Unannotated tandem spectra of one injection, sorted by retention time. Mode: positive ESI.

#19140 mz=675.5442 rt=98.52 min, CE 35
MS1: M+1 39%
657.604 100
598.685 12
587.693 7
309.244 6
322.165 4
544.262 4

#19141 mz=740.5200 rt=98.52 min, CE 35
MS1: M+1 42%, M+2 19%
599.581 100

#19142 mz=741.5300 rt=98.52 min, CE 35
600.511 100
599.715 22

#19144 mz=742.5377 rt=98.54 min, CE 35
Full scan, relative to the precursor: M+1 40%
601.560 100
600.662 10

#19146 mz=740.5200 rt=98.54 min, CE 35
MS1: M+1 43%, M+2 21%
599.598 100

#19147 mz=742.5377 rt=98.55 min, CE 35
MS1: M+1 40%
603.607 100
602.655 27
601.522 12

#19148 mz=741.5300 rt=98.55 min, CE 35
600.645 100
599.692 26

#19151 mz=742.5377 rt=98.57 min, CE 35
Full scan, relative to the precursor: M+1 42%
603.560 100
602.667 18
601.478 10

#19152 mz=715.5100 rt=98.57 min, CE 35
573.484 100
574.509 50

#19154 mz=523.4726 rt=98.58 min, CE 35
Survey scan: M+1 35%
211.009 100
507.428 49
239.002 43
212.118 25
506.525 23
268.114 9
240.022 8
221.136 6
441.535 5
267.203 5
327.254 5
193.224 5

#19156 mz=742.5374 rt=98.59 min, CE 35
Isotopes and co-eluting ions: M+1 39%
601.514 100
602.565 41

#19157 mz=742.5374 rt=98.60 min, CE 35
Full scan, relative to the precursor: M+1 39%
603.629 100
602.723 15
601.508 9

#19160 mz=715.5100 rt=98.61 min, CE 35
573.486 100
574.565 48

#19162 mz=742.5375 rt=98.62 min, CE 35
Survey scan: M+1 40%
602.568 100
601.529 32

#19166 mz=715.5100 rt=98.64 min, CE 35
573.499 100
574.577 29

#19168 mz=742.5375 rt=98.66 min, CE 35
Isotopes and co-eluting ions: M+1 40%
602.560 100
601.564 32

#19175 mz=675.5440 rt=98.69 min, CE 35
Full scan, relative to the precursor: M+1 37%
657.495 100
658.369 54
535.466 34
599.410 17
645.343 5
660.766 5

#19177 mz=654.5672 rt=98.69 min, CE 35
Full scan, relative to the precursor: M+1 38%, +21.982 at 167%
549.583 100
355.368 92
409.446 33
383.329 23
637.491 18
381.367 17

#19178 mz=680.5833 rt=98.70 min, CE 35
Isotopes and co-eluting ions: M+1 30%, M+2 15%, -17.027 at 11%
383.295 100
575.593 78
547.430 70
381.380 62
409.410 37
435.346 33
663.558 31
407.434 29
662.596 10
437.514 9
577.159 5
435.969 4
465.444 4

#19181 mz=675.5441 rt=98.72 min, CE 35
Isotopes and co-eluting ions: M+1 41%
657.472 100
658.589 24
535.482 10
598.501 7
659.774 4

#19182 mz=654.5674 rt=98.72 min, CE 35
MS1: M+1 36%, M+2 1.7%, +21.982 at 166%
549.556 100
355.315 86
409.430 39
383.431 20
637.589 18
381.412 14

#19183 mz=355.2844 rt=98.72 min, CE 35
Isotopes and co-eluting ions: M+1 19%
211.001 100
123.054 16
313.236 12
109.019 11
337.363 11
137.015 10
193.047 8
336.339 6
331.219 6
314.148 6
110.990 4

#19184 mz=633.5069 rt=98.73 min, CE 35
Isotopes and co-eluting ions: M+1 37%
523.533 100
545.508 87
405.323 46
377.257 31
355.267 23
383.427 13
615.456 10
349.106 7
616.307 6
531.149 4
331.674 4

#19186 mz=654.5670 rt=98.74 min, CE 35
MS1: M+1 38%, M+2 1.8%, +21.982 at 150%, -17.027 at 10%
549.526 100
355.359 93
409.328 50
383.464 19
381.327 19
637.501 17

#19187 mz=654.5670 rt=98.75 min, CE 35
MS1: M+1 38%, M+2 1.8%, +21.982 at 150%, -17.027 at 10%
550.500 100
355.333 72
356.363 49
549.591 38
409.349 30
410.342 29
638.465 27
382.363 13
384.425 13
383.421 11
381.332 11
637.386 7

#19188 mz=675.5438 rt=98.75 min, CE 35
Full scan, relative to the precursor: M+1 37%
659.532 100
658.506 62
536.424 62
521.520 26
561.382 18
470.708 15
588.912 15
405.389 15
473.404 14
431.287 13
599.324 12
547.553 12
323.199 10
562.442 9
605.385 9
621.177 9
480.107 8
489.469 8
557.770 8
245.133 7
672.871 6

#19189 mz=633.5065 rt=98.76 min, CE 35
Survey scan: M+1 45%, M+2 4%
545.572 100
523.498 49
377.396 40
405.284 39
355.226 25
615.289 15
383.380 14

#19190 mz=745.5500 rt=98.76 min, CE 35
604.523 100
603.659 94
602.578 39
601.530 9
727.582 9
728.454 6
629.823 5
687.568 5
573.617 4

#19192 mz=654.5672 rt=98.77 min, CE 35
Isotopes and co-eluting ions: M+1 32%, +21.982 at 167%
355.262 100
549.489 82
550.517 62
409.366 43
356.356 38
637.533 21
638.535 18
410.343 18
383.324 17
636.684 6
384.346 6

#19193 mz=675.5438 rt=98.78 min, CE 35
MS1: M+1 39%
536.557 100
659.545 92
658.662 53
365.401 27
473.321 23
533.289 19
599.588 15
534.984 12
435.471 11
551.383 11
543.300 9
355.316 8
237.283 8
377.725 8
600.766 6
209.225 5
421.478 5
293.032 4

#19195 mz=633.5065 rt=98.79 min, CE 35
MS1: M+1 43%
545.463 100
523.549 71
405.358 42
377.362 35
355.314 11
616.427 6

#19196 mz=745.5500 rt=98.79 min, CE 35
604.640 100
602.675 32
603.637 26
601.531 14
527.561 12
728.513 7
489.395 6

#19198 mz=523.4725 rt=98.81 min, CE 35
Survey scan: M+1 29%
211.024 100
239.060 79
492.983 26
505.532 24
221.135 10
267.275 8
435.415 8
419.418 7
506.375 4

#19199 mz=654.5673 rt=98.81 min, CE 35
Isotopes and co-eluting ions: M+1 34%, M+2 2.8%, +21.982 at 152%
355.308 100
550.620 82
549.491 69
356.383 49
409.407 46
410.385 22
383.394 18
381.321 16
638.572 15
637.611 13
384.335 9
382.354 9
522.585 4

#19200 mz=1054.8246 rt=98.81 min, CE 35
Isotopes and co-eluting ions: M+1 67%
601.631 100
600.997 24
1037.538 10
736.212 4

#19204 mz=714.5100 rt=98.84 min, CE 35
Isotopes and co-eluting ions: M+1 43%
573.562 100

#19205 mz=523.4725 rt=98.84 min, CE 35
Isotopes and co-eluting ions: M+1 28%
239.041 100
211.052 71
150.809 42
479.243 33
220.991 20
419.144 14
487.340 7
425.227 5
307.292 5

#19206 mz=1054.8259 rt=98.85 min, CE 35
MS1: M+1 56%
601.683 100
601.034 37
599.643 9
737.545 5

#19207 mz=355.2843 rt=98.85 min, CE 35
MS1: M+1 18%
211.101 100
337.313 17
137.074 13
193.178 11
111.136 9
122.905 9
314.237 6
109.008 6
338.335 5
229.089 4

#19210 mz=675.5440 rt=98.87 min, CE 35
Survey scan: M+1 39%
657.466 100
598.258 11

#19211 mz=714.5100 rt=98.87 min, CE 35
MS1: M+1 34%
573.586 100

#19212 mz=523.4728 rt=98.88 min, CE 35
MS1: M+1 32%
239.051 100
211.074 84
504.977 62
221.020 47
151.158 39
297.231 25
368.017 19
329.043 15
351.016 14
269.322 12
183.014 9
165.154 7
192.888 6
249.023 6
419.430 5

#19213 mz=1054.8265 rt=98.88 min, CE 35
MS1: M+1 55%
601.572 100
572.200 5
889.699 5

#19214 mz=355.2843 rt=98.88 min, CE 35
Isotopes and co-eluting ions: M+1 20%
211.108 100
122.989 14
136.998 10
109.042 8
337.226 8
313.719 6

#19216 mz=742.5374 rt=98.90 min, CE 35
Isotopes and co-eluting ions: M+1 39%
601.578 100
600.967 21

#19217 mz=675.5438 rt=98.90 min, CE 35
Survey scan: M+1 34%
657.538 100
598.478 10

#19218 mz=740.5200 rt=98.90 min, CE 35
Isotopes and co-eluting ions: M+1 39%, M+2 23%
599.492 100

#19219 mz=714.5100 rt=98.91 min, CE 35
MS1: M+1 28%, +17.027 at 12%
573.518 100

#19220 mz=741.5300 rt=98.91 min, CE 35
600.527 100
599.410 34
539.687 8
549.577 8
678.718 6
553.812 5

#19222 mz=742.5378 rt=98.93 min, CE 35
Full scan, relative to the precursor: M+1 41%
601.602 100
600.930 24

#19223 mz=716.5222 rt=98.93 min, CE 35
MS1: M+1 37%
575.456 100

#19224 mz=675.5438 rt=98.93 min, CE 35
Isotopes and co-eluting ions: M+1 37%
657.471 100
534.136 7
598.584 7
658.316 6
531.817 6
587.630 6
327.333 5
363.415 4
252.101 4
656.236 4

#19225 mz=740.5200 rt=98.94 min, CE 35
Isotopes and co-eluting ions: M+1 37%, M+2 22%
599.618 100

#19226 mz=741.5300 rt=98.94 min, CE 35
600.646 100
599.669 44

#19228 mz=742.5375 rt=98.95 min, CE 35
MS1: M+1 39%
601.482 100

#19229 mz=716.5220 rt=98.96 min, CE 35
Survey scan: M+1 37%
575.473 100

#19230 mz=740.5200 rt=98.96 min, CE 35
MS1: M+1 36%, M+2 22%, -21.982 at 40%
599.593 100

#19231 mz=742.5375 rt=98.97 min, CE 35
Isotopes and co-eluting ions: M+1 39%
603.703 100
602.925 29
601.620 11

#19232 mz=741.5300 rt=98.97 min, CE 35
600.465 100
594.466 7
350.041 6

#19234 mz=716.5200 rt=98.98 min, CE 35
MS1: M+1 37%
575.461 100

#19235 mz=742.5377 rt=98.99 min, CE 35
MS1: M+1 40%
603.693 100
602.761 69
601.783 20

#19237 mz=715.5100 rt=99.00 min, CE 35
573.504 100
574.519 69

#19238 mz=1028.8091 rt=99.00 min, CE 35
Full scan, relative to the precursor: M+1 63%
575.537 100
507.353 9
1011.073 5

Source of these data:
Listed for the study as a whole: food metagenome, blank sample
Instrument: LTQ-FT (Thermo Fisher Scientific)
This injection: organism: food metagenome; food: Cheeses (processed)
Dataset: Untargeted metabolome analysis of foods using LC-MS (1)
